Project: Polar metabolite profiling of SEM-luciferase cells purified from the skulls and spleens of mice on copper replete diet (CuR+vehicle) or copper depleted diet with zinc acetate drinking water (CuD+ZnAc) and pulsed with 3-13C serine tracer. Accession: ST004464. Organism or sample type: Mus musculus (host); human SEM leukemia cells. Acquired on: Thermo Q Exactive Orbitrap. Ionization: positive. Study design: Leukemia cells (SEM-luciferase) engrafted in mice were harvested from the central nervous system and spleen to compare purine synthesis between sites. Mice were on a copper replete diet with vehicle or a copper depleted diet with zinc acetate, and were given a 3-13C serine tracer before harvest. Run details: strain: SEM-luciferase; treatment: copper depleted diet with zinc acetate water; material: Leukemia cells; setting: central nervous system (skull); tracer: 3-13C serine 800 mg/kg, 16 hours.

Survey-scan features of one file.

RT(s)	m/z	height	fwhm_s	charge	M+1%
385	144.137	1.6e5	10	-	-
385	224.125	1.5e5	11	-	-
385	347.081	1.5e5	10	-	-
385	172.059	1.4e5	13	-	-
386	161.091	1.3e6	14	-	-
386	461.332	4.2e5	25	-	-
386	152.070	2.9e5	78	-	-
386	358.351	2.6e5	60	-	-
386	132.065	2.2e5	16	-	-
386	836.586	2.1e5	8	-	-
386	512.382	2.1e5	20	-	-
386	243.044	2.0e5	25	-	-
386	193.001	2.0e5	38	-	-
386	180.068	1.8e5	9	-	-
386	768.557	1.4e5	16	-	-
387	307.054	1.3e6	16	-	-
387	371.094	1.3e6	15	-	-
387	198.075	5.5e5	18	-	-
387	785.556	3.0e5	42	-	-
387	193.158	2.9e5	83	-	-
387	170.117	2.8e5	79	-	-
387	746.534	2.7e5	37	-	-
387	192.086	2.0e5	8	-	-
387	228.050	2.0e5	11	-	-
387	71.938	1.6e5	67	-	-
387	813.652	1.6e5	6	-	-
388	440.917	1.0e6	48	-	-
388	102.091	3.2e5	22	-	-
388	247.160	2.9e5	67	-	-
388	343.217	2.0e5	13	-	-
390	163.109	1.3e6	21	-	-
390	162.058	7.1e5	11	-	-
390	162.127	3.5e5	6	-	-
390	161.136	2.1e5	21	-	-
390	166.097	2.1e5	17	-	-
390	188.127	1.7e5	18	-	-
390	472.311	1.7e5	13	-	-
390	267.188	1.6e5	26	-	-
390	294.106	1.4e5	11	-	-
390	747.576	1.4e5	10	-	-
391	162.103	1.1e6	18	-	-
391	162.123	8.0e5	17	-	-
391	162.099	5.0e5	16	-	-
391	182.164	4.4e5	75	-	-
391	438.195	3.5e5	78	-	-
391	372.097	2.8e5	16	-	-
391	103.038	2.6e5	23	-	-
391	350.310	2.6e5	74	-	-
391	180.101	2.3e5	54	-	-
391	129.102	1.8e5	39	-	-
391	135.101	1.7e5	32	-	-
391	196.096	1.5e5	11	-	-
391	809.556	1.5e5	7	-	-
392	275.066	4.0e5	28	-	-
392	162.096	3.6e5	16	-	-
392	162.125	3.4e5	11	-	-
392	227.208	3.1e5	74	-	-
392	116.106	3.0e5	10	-	-
392	138.091	2.8e5	72	-	-
392	442.338	2.6e5	74	-	-
392	214.089	1.9e5	9	-	-
392	368.297	1.9e5	43	-	-
392	85.028	1.7e5	33	-	-
392	191.065	1.5e5	9	-	-
393	162.056	7.3e5	17	-	-
393	146.123	5.4e5	14	-	-
393	146.112	4.0e5	10	-	-
393	147.114	3.5e5	16	-	-
393	185.164	2.3e5	57	-	-
393	163.132	1.5e5	8	-	-
393	836.885	1.5e5	9	-	-
393	178.158	1.4e5	16	-	-
393	242.170	1.4e5	10	-	-
393	632.937	1.3e5	8	-	-
394	73.076	1.3e6	5	-	-
394	112.086	1.0e6	5	-	-
394	428.359	6.4e5	69	-	-
394	518.223	4.3e5	59	-	-
394	148.121	2.6e5	22	-	-
394	342.086	2.1e5	22	-	-
394	254.102	2.0e5	26	-	-
394	234.144	1.9e5	8	-	-
394	147.123	1.7e5	7	-	-
394	115.050	1.5e5	14	-	-
394	432.255	1.5e5	18	-	-
394	214.030	1.3e5	11	-	-
394	377.307	1.1e5	13	-	-
395	236.009	1.2e6	26	-	-
395	173.091	7.3e5	23	-	-
395	286.239	7.0e5	69	-	-
395	407.088	6.0e5	16	1	31
395	249.102	5.9e5	17	-	-
395	144.101	5.4e5	22	-	-
395	274.179	2.9e5	20	-	-
395	468.360	2.5e5	16	-	-
395	506.224	2.2e5	53	-	-
395	251.982	2.1e5	18	-	-
395	283.122	2.0e5	41	-	-
395	198.042	1.9e5	25	-	-
395	146.070	1.6e5	15	-	-
395	473.235	1.5e5	7	-	-
395	836.586	1.4e5	14	-	-
395	199.143	1.4e5	6	-	-
396	445.357	7.4e5	74	-	-
396	213.121	6.9e5	41	-	-
396	146.123	4.5e5	10	-	-
396	207.016	2.8e5	61	-	-
396	435.194	2.8e5	70	-	-
396	146.125	2.3e5	8	-	-
396	486.326	2.0e5	40	-	-
396	141.065	1.9e5	8	-	-
396	154.044	1.7e5	12	-	-
396	650.435	1.2e5	13	-	-
398	232.077	4.3e5	40	-	-
398	345.065	2.7e5	24	-	-
398	443.279	2.3e5	59	-	-
398	370.149	1.9e5	51	-	-
398	158.117	1.3e5	14	-	-
399	234.093	5.6e5	40	-	-
399	247.123	4.1e5	16	-	-
399	413.371	2.5e5	77	-	-
399	380.317	2.1e5	30	-	-
399	166.070	1.4e5	12	-	-
399	272.126	1.3e5	14	-	-
400	387.116	3.2e5	20	-	-
400	210.194	2.6e5	78	-	-
400	137.065	2.5e5	25	-	-
400	251.179	2.3e5	55	-	-
400	222.109	1.3e5	12	-	-
400	472.211	1.2e5	10	-	-
401	197.089	5.1e5	14	-	-
401	302.232	4.6e5	67	-	-
401	114.091	4.5e5	72	-	-
401	309.029	2.4e5	51	-	-
401	118.122	2.2e5	5	-	-
401	313.131	1.9e5	57	-	-
401	375.073	1.9e5	14	-	-
401	597.936	1.8e5	8	-	-
401	89.107	1.8e5	14	-	-
402	365.155	1.2e6	17	1	19
402	277.080	5.5e5	14	-	-
403	188.034	5.2e5	14	-	-
403	118.081	3.5e5	12	-	-
403	119.085	1.7e5	10	-	-
403	125.090	1.4e5	6	-	-
405	165.113	2.5e5	52	-	-
405	256.221	1.4e5	8	-	-
406	75.055	4.6e5	82	-	-
406	147.022	3.6e5	30	-	-
406	117.067	3.1e5	16	-	-
406	156.138	1.9e5	13	-	-
406	118.121	1.7e5	8	-	-
407	162.076	6.6e5	22	-	-
407	252.102	6.1e5	46	-	-
407	214.069	3.4e5	33	-	-
407	122.071	3.4e5	26	-	-
407	112.075	2.9e5	56	-	-
407	812.106	2.4e5	15	-	-
407	125.082	2.4e5	23	-	-
407	172.066	2.3e5	18	-	-
407	386.143	2.0e5	26	-	-
407	115.086	1.9e5	10	-	-
407	294.106	1.9e5	13	-	-
407	407.051	1.7e5	15	-	-
407	353.308	1.7e5	48	-	-
407	172.060	1.6e5	8	-	-
407	196.096	1.6e5	13	-	-
407	216.083	1.6e5	7	-	-
408	149.026	6.4e5	21	-	-
408	203.066	3.9e5	25	-	-
408	431.359	3.8e5	69	-	-
408	334.027	2.3e5	12	-	-
408	208.168	1.8e5	56	-	-
408	783.540	1.7e5	21	-	-
408	118.092	1.6e5	20	-	-
408	815.604	1.4e5	12	-	-
408	356.263	1.2e5	12	-	-
409	89.115	7.1e5	38	-	-
409	142.086	1.6e5	13	-	-
409	366.281	1.4e5	18	-	-
410	137.082	4.5e5	20	-	-
410	255.037	3.5e5	23	-	-
410	136.086	3.3e5	22	-	-
410	154.097	3.2e5	13	-	-
410	152.047	2.5e5	94	-	-
410	344.074	2.5e5	33	-	-
410	163.097	2.3e5	23	-	-
410	206.101	2.0e5	7	-	-
410	247.082	1.8e5	21	-	-
410	124.039	1.6e5	22	-	-
410	126.054	1.4e5	23	-	-
411	811.105	6.0e5	17	-	-
411	362.952	5.5e5	22	-	-
411	226.119	4.6e5	54	-	-
411	150.112	2.0e5	45	-	-
411	191.066	1.9e5	12	-	-
411	211.017	1.9e5	24	-	-
411	207.096	1.6e5	8	-	-
411	157.133	1.5e5	13	-	-
411	146.044	1.3e5	6	-	-
